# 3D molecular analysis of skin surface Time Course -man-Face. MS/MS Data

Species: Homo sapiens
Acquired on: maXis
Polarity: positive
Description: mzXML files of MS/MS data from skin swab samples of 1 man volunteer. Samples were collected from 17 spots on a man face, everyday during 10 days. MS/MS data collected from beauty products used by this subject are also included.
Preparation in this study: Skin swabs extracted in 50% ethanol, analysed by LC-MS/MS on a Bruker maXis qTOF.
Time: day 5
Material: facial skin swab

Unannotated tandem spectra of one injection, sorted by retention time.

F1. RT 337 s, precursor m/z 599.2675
```
126.130,1896
142.940,1814
144.935,3386
223.098,1693
233.952,1854
249.113,1854
300.297,2218
300.735,2097
311.118,3750
315.155,2097
337.110,1936
337.269,1854
338.287,1693
342.193,2299
355.179,1774
402.181,2339
596.541,1814
599.259,10000
```

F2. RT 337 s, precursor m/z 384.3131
```
82.974,2244
154.933,3708
188.965,2634
214.184,2292
245.065,1951
292.202,2927
305.105,3464
327.167,2195
341.125,2830
342.130,2390
359.142,2000
360.161,2195
363.200,2292
364.132,2292
369.268,3611
377.161,2488
381.266,2244
384.310,10000
```

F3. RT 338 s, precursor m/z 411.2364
```
110.098,1024
121.100,1265
236.000,1416
238.222,1024
256.078,1476
303.322,1295
315.296,1265
340.226,1687
349.257,1115
368.186,1115
369.348,1265
384.682,1205
389.192,1085
393.227,1416
408.275,1175
409.267,1626
409.333,1205
411.238,10000
```

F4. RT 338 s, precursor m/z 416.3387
```
95.091,2183
110.073,1310
119.086,2460
158.905,1270
243.007,1151
282.269,2142
332.172,1349
347.871,1230
350.896,1190
357.274,1389
389.322,1111
391.209,1389
392.158,1230
399.277,1508
413.293,1707
414.269,1151
414.301,1627
416.338,10000
```

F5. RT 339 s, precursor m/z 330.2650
```
106.047,5547
107.089,5249
149.059,4355
150.062,4060
171.134,4158
209.051,4753
240.272,4258
241.981,4355
271.263,4355
278.290,4158
287.695,6533
296.293,10000
304.929,4355
305.200,4258
314.244,4653
315.194,4556
315.247,4060
325.862,4456
```

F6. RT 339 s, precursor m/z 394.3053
```
100.135,958
110.071,1917
156.082,1562
205.195,1021
222.979,938
237.147,854
243.149,1375
245.074,896
289.175,958
311.132,2500
334.134,917
348.294,917
376.300,771
377.308,875
391.228,792
392.268,979
392.306,1083
394.306,10000
```

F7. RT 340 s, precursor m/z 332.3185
```
109.106,646
147.047,827
152.090,602
189.935,571
195.102,722
217.110,767
257.003,977
271.171,587
289.155,722
296.292,1428
313.257,602
314.304,2211
315.250,571
315.314,632
324.243,722
328.003,662
330.129,587
332.315,10000
```

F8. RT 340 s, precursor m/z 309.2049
```
120.932,2737
128.057,1443
141.072,1841
142.943,2189
164.100,2040
166.058,2040
166.084,1592
184.987,2189
193.127,2140
203.846,1692
217.060,1891
247.125,3184
273.263,1791
291.196,1940
293.169,1592
294.202,2140
307.179,3533
309.203,10000
```

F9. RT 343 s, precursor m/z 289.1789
```
133.097,975
199.112,2032
224.158,2032
226.012,2520
267.133,4473
269.209,3008
287.160,3740
287.199,1788
289.175,10000
```

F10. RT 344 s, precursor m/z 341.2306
```
94.064,2400
143.089,2549
156.135,1899
157.036,2300
175.104,2000
215.088,2000
240.223,2050
255.229,2549
282.281,8052
283.279,3701
300.297,2350
302.171,2200
307.231,2400
320.663,2749
322.309,2000
326.318,3000
339.245,5049
341.227,10000
```

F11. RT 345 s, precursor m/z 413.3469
```
116.068,1238
125.135,1466
136.920,1368
175.112,1597
184.979,1172
199.115,1400
209.083,1205
237.930,1335
248.091,1335
256.235,1368
343.120,1205
349.154,1205
357.184,1400
384.187,1271
399.217,1271
404.272,1661
411.261,2117
413.347,10000
```

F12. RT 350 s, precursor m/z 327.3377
```
139.106,1880
209.783,1282
255.226,1880
256.272,1923
259.200,1410
267.146,1923
267.274,1752
271.217,1965
276.169,1410
287.155,1581
287.300,1367
308.289,2820
309.297,1837
310.323,1624
311.193,1581
311.268,2051
325.215,1837
327.336,10000
```

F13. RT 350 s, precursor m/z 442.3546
```
111.115,4708
142.937,5296
146.102,4854
148.067,6472
155.082,5884
155.923,8090
213.099,5442
274.221,8236
278.214,5296
316.177,5442
354.263,5150
385.272,5442
423.327,5150
439.248,4562
439.281,8236
439.765,5150
439.911,8386
440.258,10000
```

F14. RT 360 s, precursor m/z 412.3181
```
113.074,3010
159.077,2041
178.983,2194
213.160,2041
220.954,2449
231.060,1837
237.221,1887
297.214,2449
332.665,3164
348.332,2296
350.135,1938
355.150,1938
368.694,1938
395.289,10000
396.296,2856
397.295,2805
410.256,3164
410.755,1938
```

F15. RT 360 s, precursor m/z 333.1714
```
106.076,1062
157.975,944
170.099,1121
195.127,885
233.821,1091
235.114,1239
253.213,10000
254.216,2183
255.212,1475
271.194,620
273.187,1180
275.138,1239
289.206,1003
290.150,1564
315.218,826
316.056,649
331.181,2301
331.228,1210
```

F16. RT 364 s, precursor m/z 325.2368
```
117.057,9453
136.117,7817
151.987,6909
179.150,10000
191.183,7271
195.199,6548
217.192,6362
229.180,5093
279.164,6729
283.122,7817
285.276,7998
297.167,9453
310.310,6182
323.237,5454
325.238,5820
```

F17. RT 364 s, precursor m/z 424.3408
```
133.088,2925
143.013,1930
209.097,2749
272.008,2164
282.282,2925
288.925,2047
308.233,2573
336.883,2983
355.150,2515
355.257,2106
355.283,2749
357.146,2573
363.201,2222
365.214,2339
404.216,1930
421.339,2749
422.282,2749
424.342,10000
```

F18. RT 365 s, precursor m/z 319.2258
```
191.059,1021
194.919,1050
212.205,1283
251.118,1283
256.939,1021
257.131,1749
268.833,1575
273.196,2769
293.254,1021
299.201,2856
299.301,1137
300.200,1078
301.219,2245
302.202,1516
302.232,1021
303.208,1050
317.209,2712
319.224,10000
```

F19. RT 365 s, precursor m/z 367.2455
```
135.114,679
162.143,750
223.958,696
234.163,804
235.135,768
239.960,696
244.209,696
259.243,786
278.187,661
310.165,750
349.139,661
349.269,714
350.263,714
364.161,839
365.136,1053
365.230,2839
365.271,1857
367.246,10000
```

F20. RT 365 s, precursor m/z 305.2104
```
122.099,2573
131.082,2164
135.116,1754
146.933,585
148.118,1053
159.126,2106
163.995,2106
184.100,760
186.126,2047
210.048,1637
229.164,2222
287.202,1169
289.230,2164
303.114,1930
303.194,2106
305.207,10000
```

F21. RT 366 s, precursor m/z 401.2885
```
95.088,682
166.051,551
166.968,525
208.148,525
221.202,577
243.296,525
249.802,551
289.175,656
290.185,670
296.300,656
297.293,564
349.272,512
358.305,525
362.242,512
385.280,538
386.280,551
399.341,551
401.287,10000
```

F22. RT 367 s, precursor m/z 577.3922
```
123.077,685
136.917,837
171.059,639
227.057,1324
241.214,670
261.158,776
335.179,1263
366.234,700
421.209,670
481.383,792
542.890,670
557.400,670
557.981,670
558.393,731
574.476,837
574.920,807
575.328,1553
577.395,10000
```

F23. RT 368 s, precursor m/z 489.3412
```
122.152,5770
130.045,6926
142.944,4230
229.948,4230
239.936,5131
324.921,6284
355.767,6284
365.145,4617
407.270,5770
413.224,4872
423.126,6284
427.156,4362
436.965,5514
469.363,6029
486.387,8592
487.257,5000
487.322,6156
487.385,10000
```

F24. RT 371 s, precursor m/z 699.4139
```
142.937,735
160.951,571
168.024,585
303.170,640
319.219,776
384.221,667
396.169,653
399.179,10000
400.185,1415
520.250,571
584.335,558
594.385,776
668.409,789
678.854,681
681.107,585
696.405,599
697.425,912
697.472,544
```

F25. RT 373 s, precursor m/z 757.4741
```
114.091,1628
155.074,1515
214.120,1458
236.174,1315
241.223,1343
247.088,1658
266.096,1315
331.172,1315
399.177,2971
400.178,1543
401.204,1515
412.080,1458
487.235,1343
643.252,1400
753.438,1486
754.766,1543
755.100,1486
757.468,10000
```

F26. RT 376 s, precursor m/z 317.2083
```
79.106,621
109.100,699
121.096,575
133.081,575
134.038,807
150.926,590
151.096,1335
181.160,575
195.202,652
209.189,575
213.236,699
227.198,621
232.154,854
265.158,699
266.160,652
275.198,730
283.155,621
317.208,10000
```

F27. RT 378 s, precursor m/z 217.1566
```
126.972,2174
171.118,435
215.097,2299
217.156,10000
```

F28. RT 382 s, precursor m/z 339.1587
```
127.918,516
142.939,953
198.102,437
263.046,269
273.296,448
280.226,303
282.717,684
305.240,493
306.729,695
314.152,538
315.148,370
319.245,415
324.330,381
337.107,695
337.203,751
337.230,931
339.156,10000
```

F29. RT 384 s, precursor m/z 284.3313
```
111.117,1003
133.099,781
139.150,930
149.137,1041
169.832,855
179.141,873
211.200,967
222.109,836
239.236,1394
243.118,762
246.150,818
249.226,1561
263.207,762
266.216,818
267.201,1078
267.232,2620
268.227,1636
284.330,10000
```

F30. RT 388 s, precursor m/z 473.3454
```
107.087,490
152.048,686
200.876,466
229.897,539
245.145,551
254.940,466
280.196,502
283.947,686
285.162,551
376.227,515
393.729,429
410.038,417
429.199,551
455.349,404
470.925,417
471.321,490
471.396,490
473.342,10000
```
